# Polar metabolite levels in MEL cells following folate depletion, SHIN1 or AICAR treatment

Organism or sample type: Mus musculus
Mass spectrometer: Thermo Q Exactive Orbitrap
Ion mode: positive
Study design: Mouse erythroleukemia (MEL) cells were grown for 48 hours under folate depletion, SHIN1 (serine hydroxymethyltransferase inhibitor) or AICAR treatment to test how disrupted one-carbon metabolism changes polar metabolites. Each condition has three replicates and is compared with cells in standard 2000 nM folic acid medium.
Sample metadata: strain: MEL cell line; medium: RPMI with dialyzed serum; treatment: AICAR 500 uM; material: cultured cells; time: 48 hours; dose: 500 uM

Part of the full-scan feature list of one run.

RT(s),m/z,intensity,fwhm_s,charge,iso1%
166,96.068,8.7e5,13,-,-
166,100.063,5.1e5,13,-,-
166,96.056,5.0e5,9,-,-
166,108.068,4.8e5,14,-,-
166,139.074,3.0e5,6,-,-
166,112.063,2.9e5,7,-,-
166,269.076,2.4e5,7,-,-
167,144.982,2.1e6,6,-,-
167,124.082,6.6e5,9,-,-
167,195.085,5.1e5,13,-,-
167,191.129,2.6e5,10,-,-
169,146.045,2.1e6,10,-,-
169,191.055,8.6e5,10,-,-
169,231.048,8.1e5,19,-,-
169,112.095,3.3e5,11,-,-
169,226.035,3.3e5,10,-,-
169,123.075,3.2e5,20,-,-
169,184.073,2.9e5,13,-,-
169,305.135,2.5e5,19,-,-
169,238.130,2.5e5,9,-,-
169,154.117,2.5e5,11,-,-
170,229.082,1.9e6,29,1,14
170,254.087,1.8e6,9,1,8
170,219.050,1.2e6,10,-,-
170,226.092,8.2e5,17,-,-
170,119.079,7.5e5,11,-,-
170,259.043,7.3e5,8,1,3
170,251.124,5.5e5,9,-,-
170,330.066,4.6e5,9,-,-
170,87.052,4.4e5,10,-,-
170,279.159,3.2e5,20,-,-
170,812.673,3.1e5,21,-,-
170,76.039,2.9e5,9,-,-
170,184.024,2.9e5,13,-,-
170,470.132,2.6e5,14,-,-
170,142.050,2.4e5,10,-,-
171,145.061,9.6e5,10,-,-
171,223.093,9.3e5,16,-,-
171,124.092,3.4e5,11,-,-
173,298.097,7.9e5,15,-,-
173,162.088,7.3e5,9,-,-
173,172.072,5.9e5,26,-,-
173,86.084,4.7e5,19,-,-
173,210.076,3.9e5,13,-,-
173,159.029,3.7e5,10,-,-
173,164.102,3.5e5,11,-,-
173,180.096,2.8e5,14,-,-
174,125.084,5.3e5,14,-,-
176,266.104,1.7e6,7,1,9
176,202.180,1.4e6,24,-,-
176,154.050,7.0e5,17,-,-
176,265.108,4.1e5,7,-,-
176,351.121,3.4e5,9,-,-
176,183.077,3.2e5,20,-,-
176,763.596,3.0e5,21,-,-
176,233.077,2.7e5,10,-,-
176,316.084,2.4e5,6,-,-
177,143.045,1.4e6,11,-,-
177,285.108,3.7e5,24,-,-
177,214.091,2.9e5,6,-,-
179,295.114,4.2e5,15,-,-
179,127.106,4.0e5,30,-,-
179,148.097,3.0e5,9,-,-
179,128.046,2.8e5,6,-,-
180,222.061,1.9e6,20,-,-
180,213.087,1.4e6,56,-,-
180,125.035,1.4e6,14,-,-
180,158.064,1.1e6,16,-,-
180,273.108,9.6e5,23,1,4
180,352.105,8.5e5,8,1,6
180,252.108,7.9e5,10,-,-
180,110.035,7.7e5,10,-,-
180,318.080,7.7e5,20,1,4
180,161.045,6.6e5,19,-,-
180,113.090,5.4e5,37,-,-
180,100.087,5.3e5,43,-,-
180,203.103,5.0e5,31,-,-
180,206.140,4.9e5,26,-,-
180,315.082,4.6e5,29,-,-
180,86.060,4.4e5,30,-,-
180,172.108,4.3e5,10,-,-
180,179.129,4.2e5,26,-,-
180,166.061,4.1e5,14,-,-
180,291.119,4.1e5,17,-,-
180,88.076,3.9e5,17,-,-
180,214.119,3.7e5,29,-,-
180,322.113,3.6e5,21,-,-
180,437.122,3.5e5,7,-,-
180,288.071,3.3e5,26,-,-
180,154.134,3.3e5,13,-,-
180,263.125,3.1e5,10,-,-
180,158.045,3.1e5,16,-,-
181,137.071,2.1e6,14,-,-
181,217.120,1.2e6,19,-,-
181,141.077,1.1e6,10,-,-
181,145.097,1.1e6,7,-,-
181,89.071,1.1e6,11,-,-
181,209.104,7.8e5,9,-,-
181,244.043,7.3e5,17,-,-
181,191.093,7.2e5,21,-,-
